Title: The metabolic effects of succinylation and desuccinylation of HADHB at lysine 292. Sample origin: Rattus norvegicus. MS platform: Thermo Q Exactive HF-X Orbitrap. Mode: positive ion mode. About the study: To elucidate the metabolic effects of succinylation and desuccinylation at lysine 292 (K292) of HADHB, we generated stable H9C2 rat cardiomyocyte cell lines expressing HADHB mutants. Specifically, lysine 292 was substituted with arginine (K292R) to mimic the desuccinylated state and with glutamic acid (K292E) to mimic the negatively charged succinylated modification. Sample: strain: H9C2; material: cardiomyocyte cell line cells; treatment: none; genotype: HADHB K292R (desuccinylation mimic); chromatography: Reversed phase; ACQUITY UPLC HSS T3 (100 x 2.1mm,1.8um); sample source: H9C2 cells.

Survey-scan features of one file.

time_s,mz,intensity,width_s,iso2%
451,879.642,1.0e6,5,-
451,790.588,7.7e6,4,19
451,835.612,2.0e6,5,-
451,795.538,1.8e6,4,-
451,811.517,1.7e6,4,16
451,796.531,8.6e5,5,-
451,855.544,8.3e5,5,26
451,104.100,7.8e5,12,-
451,549.342,4.5e5,11,-
451,256.264,4.1e5,3,-
452,751.515,2.8e6,4,-
452,767.494,2.1e6,4,18
452,724.534,7.3e5,4,-
452,839.572,7.2e5,5,-
452,82.950,4.3e5,4,-
453,707.493,3.2e6,3,-
453,723.467,3.2e6,5,16
453,704.525,7.7e5,8,-
453,78.058,4.8e5,5,-
453,718.542,4.3e5,7,-
453,459.307,4.2e5,7,-
454,614.481,5.5e6,5,9
454,570.459,3.8e6,7,7
454,663.462,3.3e6,5,8
454,679.440,2.2e6,5,14
454,619.441,1.3e6,6,-
454,686.540,4.0e5,7,-
454,526.430,4.2e6,6,-
454,482.403,2.6e6,7,-
454,438.378,1.6e6,11,-
454,635.416,9.5e5,7,-
454,575.413,8.4e5,8,-
454,591.386,7.3e5,8,-
455,531.386,9.7e5,8,-
455,547.359,6.4e5,8,-
455,503.335,6.1e5,7,-
456,83.061,1.2e6,6,-
456,487.360,1.1e6,9,-
456,443.336,1.0e6,11,-
456,282.279,6.8e5,4,-
458,605.425,1.0e6,6,-
458,399.308,8.1e5,5,-
458,507.439,5.2e5,5,-
459,473.345,1.8e6,7,6
459,517.369,1.7e6,6,-
459,394.352,8.9e5,11,-
459,429.318,7.9e5,7,-
459,377.325,4.8e5,5,-
459,496.423,4.0e5,5,-
459,562.399,3.9e5,6,-
460,355.282,1.8e6,5,-
460,333.299,1.8e6,5,-
460,350.327,1.2e6,5,-
460,378.358,4.4e5,5,-
461,85.077,1.2e6,21,-
461,371.254,6.4e5,5,-
462,445.407,2.3e6,27,-
462,759.578,1.8e6,12,-
463,980.716,4.6e5,6,-
463,83.061,6.2e6,4,-
463,113.071,1.4e6,4,-
463,936.677,1.1e6,5,-
463,100.064,9.1e5,5,-
463,112.051,8.2e5,3,-
463,85.040,6.0e5,5,-
463,140.082,5.9e5,3,-
463,88.076,4.9e5,5,-
464,892.653,2.4e6,5,15
464,707.548,7.4e5,37,-
464,128.143,5.9e5,4,-
464,913.585,5.4e5,5,-
464,937.692,4.8e5,7,-
465,848.629,4.7e6,5,15
465,853.586,1.1e6,5,-
465,869.563,1.0e6,5,17
465,962.736,5.9e5,9,-
465,897.613,5.8e5,5,-
467,804.602,6.8e6,5,-
467,825.530,1.4e6,5,22
467,104.103,1.3e6,4,-
467,788.615,4.2e5,8,-
467,721.506,2.8e6,5,9
467,765.534,2.6e6,5,-
467,781.498,1.8e6,6,-
468,737.478,1.9e6,6,-
468,452.396,6.2e5,8,-
469,672.525,3.7e6,5,10
469,677.483,1.0e6,5,-
469,693.456,7.6e5,5,-
469,724.524,6.9e5,18,-
469,497.423,4.0e5,8,-
470,628.501,1.3e6,7,-
471,759.568,1.9e6,11,-
471,584.476,1.4e6,8,-
472,540.448,1.5e6,8,-
472,496.419,1.1e6,8,-
472,605.401,4.0e5,12,-
472,408.367,4.0e5,8,-
473,124.087,6.1e6,6,-
473,589.431,7.7e5,8,-
473,104.099,6.3e5,20,-
473,561.375,4.1e5,11,-
473,633.452,3.8e5,13,-
473,545.405,1.0e6,5,-
473,457.349,6.7e5,6,-
476,501.377,1.5e6,6,7
478,408.368,7.5e5,5,-
478,413.325,7.1e5,7,-
478,391.341,5.3e5,6,-
479,994.729,4.4e5,5,-
480,950.696,1.3e6,5,16
480,730.532,6.6e5,27,-
480,955.654,4.3e5,5,-
481,906.673,2.6e6,5,16
481,911.629,7.5e5,6,-
481,927.602,6.6e5,5,23
482,83.061,4.1e6,3,-
482,863.645,2.1e6,6,-
482,883.575,1.2e6,6,20
482,113.071,8.4e5,4,-
482,112.051,5.1e5,3,-
483,862.652,4.4e6,5,-
483,867.597,1.5e6,5,11
483,100.064,4.4e5,3,-
483,140.082,4.2e5,4,-
483,818.623,6.8e6,5,14
483,823.574,2.3e6,5,-
483,839.546,1.5e6,6,18
485,774.596,6.6e6,5,11
485,779.548,2.8e6,5,-
485,795.526,1.4e6,6,28
485,99.092,7.5e5,22,-
485,809.585,6.8e5,21,-
485,781.571,5.9e5,12,-
486,730.574,2.8e6,5,-
486,735.513,1.1e6,6,-
486,731.565,1.0e6,5,-
486,751.487,5.9e5,8,20
487,786.605,1.1e6,11,-
487,686.538,4.1e5,6,-
488,759.578,1.6e6,19,-
489,126.103,5.7e5,20,-
489,136.087,3.9e5,19,-
489,83.061,2.3e6,3,-
495,104.115,6.7e5,30,-
500,83.061,1.2e6,3,-
502,920.683,9.5e5,6,18
502,925.648,7.0e5,6,15
502,897.585,5.7e5,8,27
502,941.618,4.1e5,6,24
503,876.666,1.9e6,5,16
503,881.619,1.1e6,6,-
504,837.590,1.2e6,6,10
505,853.560,6.2e5,7,25
505,832.634,1.7e6,7,-
505,788.613,1.2e6,7,8
505,793.567,7.4e5,6,-
509,85.077,9.6e5,13,-
511,709.518,5.2e5,19,-
512,104.116,7.8e5,25,-
512,124.087,4.4e6,4,-
518,721.502,4.5e5,18,-
519,85.077,1.3e6,10,-
519,429.240,6.9e5,4,-
519,413.266,5.3e5,4,-
519,391.285,5.2e5,4,-
519,113.107,5.0e5,25,-
519,617.459,4.0e5,5,-
520,125.107,4.4e5,25,-
520,104.101,4.2e5,12,-
520,163.097,4.0e5,24,-
522,104.099,6.1e5,14,-
522,983.689,5.8e5,4,-
523,934.709,1.7e6,3,-
524,834.598,8.0e6,4,-
524,741.525,8.0e6,2,-
524,146.981,7.8e6,2,-
524,97.076,7.6e6,19,-
524,689.561,6.7e6,4,-
524,122.097,5.6e6,4,-
524,101.071,5.4e6,4,-
524,98.072,3.9e6,2,-
524,716.561,3.6e6,6,-
525,720.550,8.1e6,5,-
525,466.329,6.9e6,5,-
525,722.507,6.5e6,5,-
525,663.453,5.6e6,4,-
525,717.597,5.6e6,7,-
525,744.557,5.2e6,4,-
525,237.944,4.4e6,10,-
525,610.187,4.0e6,5,-
525,704.525,3.1e6,7,-
525,308.091,2.9e6,10,-
525,78.173,2.8e6,6,-
525,675.540,2.5e6,5,-
525,836.616,2.4e6,10,-
525,158.973,2.4e6,3,-
525,433.334,2.0e6,4,-
525,84.284,1.5e6,3,-
525,385.753,7.1e6,4,-
